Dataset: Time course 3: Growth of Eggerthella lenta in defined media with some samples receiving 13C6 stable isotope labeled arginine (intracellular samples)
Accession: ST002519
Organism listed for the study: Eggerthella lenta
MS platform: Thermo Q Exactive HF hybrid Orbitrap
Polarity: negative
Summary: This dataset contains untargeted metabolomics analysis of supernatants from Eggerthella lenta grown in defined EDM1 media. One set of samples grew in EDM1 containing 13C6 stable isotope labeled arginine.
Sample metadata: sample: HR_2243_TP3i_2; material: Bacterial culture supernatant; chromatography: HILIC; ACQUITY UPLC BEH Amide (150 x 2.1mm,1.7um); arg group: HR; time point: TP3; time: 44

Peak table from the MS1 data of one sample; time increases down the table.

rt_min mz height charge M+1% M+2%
1.03 116.928 1.3e7 - - -
1.03 99.926 2.9e6 1 10 -
1.03 146.923 2.2e6 - - -
1.03 105.990 2.0e6 - - -
1.03 173.926 1.6e6 - - -
1.03 117.929 1.5e6 1 6 -
1.03 194.924 7.8e5 - - -
1.03 148.919 7.3e5 - - -
1.03 114.934 6.6e5 - - -
1.03 189.932 5.9e5 - - -
1.03 86.000 4.3e5 - - -
1.03 145.942 4.0e5 - - -
1.03 118.927 3.5e5 - - -
1.03 203.937 2.8e5 - - -
1.03 129.936 2.3e5 - - -
1.04 231.932 6.4e6 - - -
1.04 146.939 5.0e6 1 2 2
1.04 187.942 1.2e6 - - -
1.04 130.087 9.9e5 1 6 -
1.04 102.949 8.8e5 - - -
1.04 232.931 6.5e5 1 19 -
1.04 336.859 6.0e5 1 8 57
1.04 188.933 4.7e5 - - -
1.04 362.876 4.6e5 1 26 8
1.04 116.072 4.3e5 - - -
1.04 248.922 4.2e5 - - -
1.04 299.259 3.7e5 1 18 -
1.04 144.943 3.3e5 - - -
1.04 225.897 3.1e5 - - -
1.04 239.093 2.5e5 - - -
1.06 190.929 7.4e6 1 2 28
1.06 293.179 5.8e6 1 15 4
1.06 112.986 2.1e6 - - -
1.06 138.020 7.8e5 - - -
1.06 134.865 4.4e5 - - -
1.06 229.937 3.1e5 - - -
1.06 228.970 2.6e5 - - -
1.06 164.072 2.5e5 1 10 -
1.07 212.075 6.0e6 1 10 4
1.07 162.983 8.0e5 - - -
1.07 132.868 6.0e5 - - -
1.07 118.993 5.5e5 - - -
1.07 128.035 4.5e5 - - -
1.07 253.145 3.7e5 - - -
1.08 144.046 1.1e6 - - -
1.08 309.171 4.7e5 1 21 -
1.08 117.019 3.6e5 - - -
1.09 121.030 6.5e5 - - -
1.09 329.086 3.7e5 - - -
1.09 214.880 3.7e5 - - -
1.09 187.861 2.9e5 - - -
1.09 184.017 2.7e5 - - -
1.10 68.996 4.2e5 - - -
1.11 155.874 6.8e5 - - -
1.11 157.872 3.7e5 - - -
1.12 112.986 8.5e7 1 3 1
1.12 265.148 2.0e7 1 12 4
1.12 325.185 2.0e6 1 20 4
1.12 242.176 1.9e6 1 14 -
1.12 178.881 1.7e6 - - -
1.12 339.200 1.6e6 1 23 -
1.12 235.926 1.4e6 1 4 -
1.12 311.169 1.3e6 1 16 -
1.12 233.891 2.6e5 - - -
1.13 68.996 1.9e7 1 1 -
1.13 226.979 4.0e6 1 4 -
1.13 117.019 9.2e5 1 5 -
1.13 128.035 9.1e5 1 5 -
1.13 396.891 8.4e5 1 9 36
1.13 299.919 7.4e5 1 13 -
1.13 116.035 6.8e5 1 4 -
1.13 309.901 6.0e5 - - -
1.13 241.914 3.5e5 - - -
1.13 297.153 3.3e5 - - -
1.15 68.996 8.7e6 1 2 -
1.16 248.961 2.9e5 - - -
1.17 394.891 7.5e5 - - -
1.17 343.894 5.6e5 - - -
1.17 294.897 3.1e5 - - -
1.17 316.875 2.9e5 - - -
1.19 61.988 2.2e6 - - -
1.19 292.897 1.1e6 - - -
1.19 112.964 9.7e5 - - -
1.19 265.877 7.3e5 - - -
1.19 113.009 5.7e5 - - -
1.22 146.939 2.9e6 - - -
1.22 214.880 2.1e6 1 2 30
1.22 241.899 1.8e6 1 2 31
1.22 116.929 1.4e6 - - -
1.22 187.861 8.5e5 1 3 63
1.22 132.868 4.2e5 - - -
1.22 207.919 4.0e5 - - -
1.23 68.996 1.6e6 - - -
1.23 336.859 2.5e5 1 10 -
1.25 129.056 3.4e5 1 12 -
1.25 167.072 3.4e5 - - -
1.26 130.087 5.2e5 1 6 -
1.26 121.030 4.3e5 1 6 -
1.26 116.072 2.7e5 - - -
1.28 243.160 4.3e5 - - -
1.30 299.919 8.7e5 1 13 -
1.30 113.006 5.0e5 - - -
1.30 210.884 3.1e5 - - -
1.30 258.916 2.7e5 - - -
1.31 91.004 3.3e6 - - -
1.33 112.986 1.2e8 1 2 1
1.33 68.996 1.8e7 1 1 -
1.33 530.866 2.6e5 - - -
1.34 112.986 1.3e8 1 2 1
1.34 226.979 7.5e6 1 4 1
1.34 242.176 4.1e6 1 13 -
1.34 394.891 3.6e6 1 8 19
1.34 248.961 2.1e6 1 4 -
1.34 343.894 6.1e5 1 7 22
1.34 117.019 6.1e5 - - -
1.34 316.875 6.0e5 1 5 27
1.34 309.901 4.3e5 1 10 -
1.34 393.894 3.5e5 - - -
1.34 264.934 2.7e5 - - -
1.34 398.887 2.6e5 - - -
1.34 392.896 2.4e5 - - -
1.35 68.996 1.9e7 1 1 -
1.38 112.965 5.1e5 - - -
1.38 228.161 4.0e5 1 12 -
1.39 100.934 3.4e5 - - -
1.42 214.145 3.7e5 1 14 -
1.44 187.098 1.3e6 1 10 -
1.44 61.988 1.2e6 - - -
1.44 128.035 6.2e5 - - -
1.44 116.035 5.5e5 - - -
1.45 105.990 2.3e5 - - -
1.46 117.019 7.2e5 - - -
1.51 61.988 1.4e6 - - -
1.51 132.868 5.7e5 - - -
1.52 91.004 2.7e6 - - -
1.52 117.019 7.2e5 - - -
1.52 134.865 4.4e5 - - -
1.55 117.056 7.2e5 1 6 -
1.56 173.082 5.1e5 1 8 -
1.61 186.114 2.4e6 1 9 -
1.63 91.004 2.6e6 - - -
1.63 82.954 6.2e5 - - -
1.64 61.988 1.6e6 - - -
1.69 131.071 9.3e5 - - -
1.70 91.004 2.7e6 - - -
1.71 165.019 1.1e6 1 8 -
1.71 187.861 9.9e5 - - -
1.71 117.019 6.0e5 - - -
1.73 159.066 3.1e5 1 8 -
1.76 137.036 1.5e6 1 6 -
1.76 102.949 3.0e5 - - -
1.80 91.004 2.8e6 - - -
1.80 61.988 1.7e6 - - -
1.91 128.036 3.5e5 - - -
1.92 165.056 5.8e5 - - -
1.94 91.004 2.8e6 - - -
1.94 117.019 6.9e5 - - -
1.94 116.035 4.6e5 - - -
1.95 244.138 9.0e5 1 14 3
1.97 128.035 6.0e5 - - -
1.98 189.858 6.2e5 - - -
1.98 110.976 5.3e5 - - -
2.01 61.988 2.6e6 - - -
2.04 116.035 4.2e5 - - -
2.05 61.988 7.3e6 - - -
2.05 145.051 3.8e5 1 5 -
2.08 61.988 5.5e6 1 0 -
2.09 241.899 2.3e7 - - -
2.09 243.899 7.3e6 1 0 39
2.09 214.880 4.7e6 - - -
2.09 195.906 2.1e6 1 2 1
2.09 239.904 1.5e6 - - -
2.09 216.877 1.5e6 1 3 -
2.09 240.902 8.9e5 - - -
2.09 146.966 6.0e5 - - -
2.09 207.919 5.1e5 - - -
2.09 224.909 5.0e5 - - -
2.09 248.922 4.7e5 - - -
2.09 168.887 4.4e5 - - -
2.09 242.899 3.8e5 - - -
2.09 247.893 3.6e5 1 11 23
2.09 212.885 2.9e5 - - -
2.09 103.920 2.6e5 - - -
2.10 61.988 9.2e6 1 0 1
2.10 91.004 2.7e6 - - -
2.10 244.897 2.4e5 - - -
2.17 91.004 2.8e6 - - -
2.17 116.035 4.7e5 - - -
2.22 129.056 2.5e5 - - -
2.25 187.861 1.2e6 - - -
2.25 171.012 4.3e5 1 8 5
2.25 116.035 4.1e5 - - -
2.27 189.858 7.8e5 - - -
2.27 117.019 6.5e5 - - -
2.31 116.929 3.8e5 - - -
2.36 111.020 1.6e7 1 4 -
2.36 61.988 3.0e6 - - -
2.36 117.019 6.8e5 - - -
2.36 116.035 5.2e5 - - -
2.36 134.865 3.5e5 - - -
2.37 132.868 4.7e5 - - -
2.37 105.990 3.2e5 - - -
2.37 100.934 3.1e5 - - -
2.37 162.839 2.5e5 - - -
2.39 235.926 7.1e5 - - -
2.39 129.056 6.7e5 1 15 -
2.39 128.035 5.8e5 - - -
2.39 116.929 4.3e5 - - -
2.40 91.004 2.8e6 - - -
2.40 68.996 2.8e5 - - -
2.47 91.004 2.4e6 - - -
2.47 129.056 4.9e5 - - -
2.53 61.988 1.7e6 - - -
2.55 117.019 6.0e5 - - -
2.56 128.035 5.1e5 - - -
2.62 117.019 5.7e5 - - -
2.62 111.020 3.1e5 - - -
2.64 116.035 3.9e5 - - -
2.66 128.036 4.1e5 - - -
2.67 131.035 2.4e5 1 7 -
2.71 91.004 2.6e6 - - -
2.71 68.996 2.9e5 - - -
2.72 112.986 2.4e6 1 2 -
2.73 61.988 2.5e6 - - -
2.73 117.019 5.9e5 - - -
2.73 105.990 3.6e5 - - -
2.73 116.929 3.3e5 - - -
2.74 68.996 2.8e5 - - -
2.79 61.988 1.5e6 - - -
2.82 205.014 6.8e5 - - -
2.82 204.018 5.1e5 1 2 3
2.83 105.017 5.6e5 - - -
2.83 135.011 4.6e5 - - -
2.83 133.012 3.2e5 - - -
2.84 104.021 2.8e5 - - -
2.86 91.004 2.7e6 - - -
2.86 128.035 4.5e5 - - -
2.86 116.035 3.9e5 - - -
2.86 89.005 3.8e5 - - -
2.90 117.019 5.5e5 - - -
2.94 61.988 1.7e6 - - -
2.96 91.004 2.6e6 - - -
2.97 61.988 1.8e6 - - -
3.00 116.035 3.7e5 - - -
3.07 61.988 1.7e6 - - -
3.13 91.004 2.6e6 - - -
3.13 117.019 6.4e5 - - -
3.14 61.988 1.9e6 - - -
3.19 116.035 4.1e5 - - -
3.22 61.988 1.2e6 - - -
3.27 61.988 1.7e6 - - -
3.31 91.004 2.8e6 - - -
3.32 116.035 4.3e5 - - -
3.37 61.988 1.6e6 - - -
3.37 117.019 4.2e5 - - -
3.46 91.004 2.5e6 - - -
3.46 61.988 1.6e6 - - -
3.48 116.035 3.7e5 - - -
3.52 116.929 3.7e5 - - -
3.60 116.035 3.9e5 - - -
3.67 61.988 1.7e6 - - -
3.74 116.035 3.5e5 - - -
3.75 257.819 2.9e5 - - -
3.76 61.988 1.7e6 - - -
3.76 100.934 2.4e5 - - -
3.77 117.019 3.6e6 1 4 1
3.83 128.036 3.6e5 - - -
3.87 91.004 3.0e6 - - -
3.89 61.988 1.2e6 - - -
3.92 112.986 2.2e6 - - -
3.94 89.025 1.0e6 1 5 1
3.94 116.929 3.3e5 - - -
3.94 255.822 3.0e5 - - -
3.94 100.934 2.9e5 - - -
3.94 160.842 2.7e5 1 4 -
3.95 61.988 1.6e6 - - -
3.95 115.921 4.9e5 - - -
3.97 128.035 5.4e5 - - -
3.97 116.035 4.5e5 - - -
3.97 100.934 2.3e5 - - -
4.03 68.996 3.2e5 - - -
4.07 140.986 2.6e5 - - -
4.09 112.986 2.6e6 1 2 -
4.09 61.988 1.5e6 - - -
4.09 117.019 7.1e5 - - -
4.09 68.996 3.1e5 - - -
4.11 78.919 6.6e5 - - -
4.13 91.004 3.0e6 - - -
4.13 301.770 3.1e5 1 7 -
4.15 80.917 2.7e6 - - -
4.17 78.919 2.5e6 - - -
4.17 128.035 4.6e5 - - -
4.17 285.708 3.5e5 - - -
4.17 287.706 2.8e5 - - -
4.19 80.917 3.4e6 - - -
4.19 345.719 6.5e5 1 8 71
4.20 329.658 9.7e5 - - -
4.20 117.019 7.2e5 - - -
4.20 116.035 4.2e5 - - -
4.20 327.660 3.3e5 - - -
4.21 78.919 3.0e6 - - -
4.21 373.607 1.4e6 1 3 -
4.21 331.655 1.1e6 - - -
4.21 61.988 9.7e5 - - -
4.21 389.669 8.6e5 1 8 94
4.21 333.653 5.1e5 - - -
4.21 393.665 2.7e5 1 9 5
4.22 80.917 3.4e6 - - -
4.22 294.689 2.2e6 1 3 99
4.22 375.605 2.0e6 1 2 62
4.22 292.691 8.0e5 1 5 -
4.22 298.685 7.1e5 1 5 5
4.22 371.610 4.0e5 - - -
4.22 387.671 3.4e5 1 8 -
4.22 379.601 3.2e5 - - -
4.22 343.722 3.0e5 1 10 -
4.23 128.035 5.6e5 - - -
4.24 252.737 6.1e5 1 3 21
4.24 248.741 4.0e5 - - -
4.26 78.919 1.8e6 - - -
4.27 277.758 1.7e6 1 3 49
4.27 61.988 1.3e6 - - -
4.27 275.760 9.4e5 1 5 -
4.27 250.739 8.9e5 - - -
4.28 231.811 9.1e5 1 4 -
4.28 329.191 5.5e5 1 17 -
4.28 222.765 5.5e5 - - -
4.28 258.830 5.4e5 1 7 100
4.28 224.763 4.6e5 - - -
4.28 206.789 3.2e5 - - -
4.28 220.767 2.5e5 - - -
4.29 233.808 1.2e6 1 3 23
4.32 61.988 1.6e6 - - -
4.33 91.004 2.9e6 - - -
4.33 68.996 2.4e5 - - -
4.36 61.988 1.7e6 - - -
4.36 105.990 3.5e5 - - -
4.36 178.815 3.0e5 - - -
4.42 89.025 4.5e5 - - -
4.43 61.988 1.9e6 - - -
4.43 105.990 4.2e5 - - -
4.43 68.996 2.6e5 - - -
4.47 91.004 2.2e6 - - -
4.48 61.988 1.9e6 - - -
4.49 102.949 2.3e5 - - -
4.53 241.899 1.2e6 1 2 -
4.53 116.929 2.6e5 - - -
4.54 117.019 7.1e5 - - -
4.58 91.004 2.9e6 - - -
4.58 61.988 2.0e6 - - -
4.58 105.990 4.3e5 - - -
4.59 116.035 4.8e5 - - -
4.59 68.996 2.5e5 - - -
4.62 89.025 3.4e5 - - -
4.68 117.019 6.8e5 - - -
4.68 105.990 3.8e5 - - -
4.69 61.988 1.9e6 - - -
4.70 214.880 2.2e6 - - -
4.70 216.877 6.6e5 - - -
4.70 243.899 4.0e5 - - -
4.70 102.949 2.7e5 - - -
4.70 89.025 2.5e5 - - -
4.75 116.035 4.7e5 - - -
4.75 116.929 2.6e5 - - -
4.76 61.988 1.8e6 - - -
4.76 224.909 2.7e5 - - -
4.81 117.019 6.0e5 - - -
4.86 312.095 2.5e5 - - -
4.91 91.004 3.1e6 - - -
4.91 117.019 6.9e5 - - -
4.91 116.035 5.1e5 - - -
4.97 116.929 2.4e5 - - -
5.02 112.986 1.5e6 - - -
5.02 105.990 3.9e5 - - -
5.03 61.988 1.8e6 - - -
5.09 91.004 2.9e6 - - -
5.16 61.988 1.7e6 - - -
5.20 116.035 5.7e5 - - -
5.20 105.990 3.2e5 - - -
5.23 61.988 1.3e6 - - -
5.27 112.986 1.3e6 - - -
5.28 116.035 5.8e5 - - -
5.32 91.004 3.2e6 - - -
5.33 61.988 1.8e6 - - -
5.39 61.988 1.5e6 - - -
5.40 197.890 2.6e5 - - -
5.43 117.019 8.7e5 - - -
5.43 116.035 5.9e5 - - -
5.46 91.004 3.0e6 - - -
5.46 61.988 1.9e6 - - -
5.50 61.988 1.8e6 - - -
5.61 61.988 1.9e6 - - -
5.62 116.035 5.6e5 - - -
5.65 61.988 1.9e6 - - -
5.72 160.842 9.6e5 - - -
5.75 220.101 8.5e5 1 9 4
5.75 116.035 5.4e5 - - -
5.77 117.019 7.9e5 - - -
5.81 91.004 2.9e6 - - -
5.81 61.988 2.0e6 - - -
